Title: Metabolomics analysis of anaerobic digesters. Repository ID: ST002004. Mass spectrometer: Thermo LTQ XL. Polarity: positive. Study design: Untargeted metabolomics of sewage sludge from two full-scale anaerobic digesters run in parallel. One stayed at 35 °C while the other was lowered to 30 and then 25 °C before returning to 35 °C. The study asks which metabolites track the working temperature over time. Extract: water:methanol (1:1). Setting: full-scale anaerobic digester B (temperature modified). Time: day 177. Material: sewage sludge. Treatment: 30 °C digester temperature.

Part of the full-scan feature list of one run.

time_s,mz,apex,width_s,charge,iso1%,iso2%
1236,192.141,5.7e4,129,-,-,-
1236,105.042,1.6e4,19,-,-,-
1236,81.044,1.1e4,8,-,-,-
1236,267.172,1.1e4,7,-,-,-
1236,104.106,9.0e3,31,-,-,-
1236,406.202,8.3e3,46,-,-,-
1239,287.116,1.4e5,313,-,-,-
1239,325.072,2.2e4,23,-,-,-
1239,150.094,1.6e4,27,-,-,-
1239,66.149,1.3e4,50,-,-,-
1239,151.096,1.2e4,33,-,-,-
1239,158.986,1.2e4,11,-,-,-
1239,286.100,1.2e4,17,-,-,-
1239,261.130,1.0e4,9,-,-,-
1239,166.116,1.0e4,13,-,-,-
1242,240.999,1.3e4,19,-,-,-
1242,146.099,1.1e4,12,-,-,-
1242,309.098,8.3e3,22,-,-,-
1242,193.142,7.7e3,6,-,-,-
1243,64.015,3.8e5,4,-,-,-
1243,306.264,1.3e4,11,-,-,-
1243,139.990,1.0e4,11,-,-,-
1243,59.062,8.6e3,14,-,-,-
1245,268.098,3.1e4,4,-,-,-
1245,98.975,9.4e3,23,-,-,-
1247,164.096,1.1e4,46,-,-,-
1248,146.093,2.1e4,12,-,-,-
1248,411.323,1.1e4,6,-,-,-
1249,83.060,1.0e4,9,-,-,-
1250,199.180,1.1e4,7,-,-,-
1250,80.993,1.1e4,45,-,-,-
1250,105.042,9.2e3,9,-,-,-
1250,155.154,8.7e3,15,-,-,-
1250,81.044,8.4e3,10,-,-,-
1251,567.328,1.0e4,5,-,-,-
1254,112.896,1.7e4,8,-,-,-
1254,288.117,1.4e4,19,-,-,-
1254,384.082,1.2e4,38,-,-,-
1254,194.623,8.0e3,40,-,-,-
1254,172.152,7.8e3,14,-,-,-
1254,109.076,7.9e3,6,-,-,-
1255,114.091,1.7e4,25,-,-,-
1255,164.123,1.0e4,8,-,-,-
1255,164.096,1.0e4,21,-,-,-
1255,289.112,8.1e3,16,-,-,-
1256,268.097,2.6e4,10,-,-,-
1256,325.072,1.9e4,12,-,-,-
1257,286.107,1.9e4,41,-,-,-
1257,182.031,1.3e4,75,-,-,-
1257,222.005,1.1e4,40,-,-,-
1258,165.109,3.5e5,27,-,-,-
1258,140.001,1.7e5,22,-,-,-
1258,183.047,1.2e4,22,-,-,-
1259,104.992,1.6e4,31,-,-,-
1259,326.064,1.1e4,16,-,-,-
1259,420.279,8.5e3,22,-,-,-
1259,330.336,8.5e3,25,-,-,-
1260,267.171,8.6e3,19,-,-,-
1261,243.287,9.0e3,12,-,-,-
1263,158.996,3.2e4,14,-,-,-
1263,218.996,7.7e3,14,-,-,-
1264,286.121,2.0e4,49,-,-,-
1264,358.367,1.2e4,77,-,-,-
1264,309.098,8.6e3,41,-,-,-
1264,370.331,7.9e3,13,-,-,-
1266,124.094,2.5e4,20,-,-,-
1266,455.347,1.7e4,27,-,-,-
1266,242.087,1.6e4,53,-,-,-
1266,155.154,1.1e4,6,-,-,-
1266,104.992,9.9e3,4,-,-,-
1267,326.068,1.3e4,24,-,-,-
1267,325.068,1.0e4,6,-,-,-
1267,241.049,9.9e3,44,-,-,-
1267,96.921,8.8e3,20,-,-,-
1267,204.015,8.7e3,14,-,-,-
1268,167.963,1.0e4,30,-,-,-
1268,274.273,9.9e3,42,-,-,-
1268,399.999,8.3e3,13,-,-,-
1270,105.042,1.4e4,18,-,-,-
1271,166.116,8.4e3,5,-,-,-
1272,178.125,2.6e4,47,-,-,-
1272,158.986,7.8e3,6,-,-,-
1273,164.107,9.7e4,10,-,-,-
1273,146.093,1.9e4,14,-,-,-
1273,117.113,1.4e4,25,-,-,-
1274,77.071,1.0e4,21,-,-,-
1274,546.399,8.7e3,15,-,-,-
1274,207.159,8.6e3,13,-,-,-
1275,268.097,1.7e4,17,-,-,-
1275,60.057,9.2e3,10,-,-,-
1276,181.028,1.8e5,82,-,-,-
1276,165.965,1.8e4,9,-,-,-
1276,166.113,1.6e4,48,-,-,-
1276,155.154,8.0e3,23,-,-,-
1277,112.895,2.3e4,38,-,-,-
1277,164.079,2.0e4,31,-,-,-
1277,218.996,8.3e3,9,-,-,-
1278,164.140,1.8e4,39,-,-,-
1278,286.122,1.3e4,5,-,-,-
1279,114.091,1.4e4,21,-,-,-
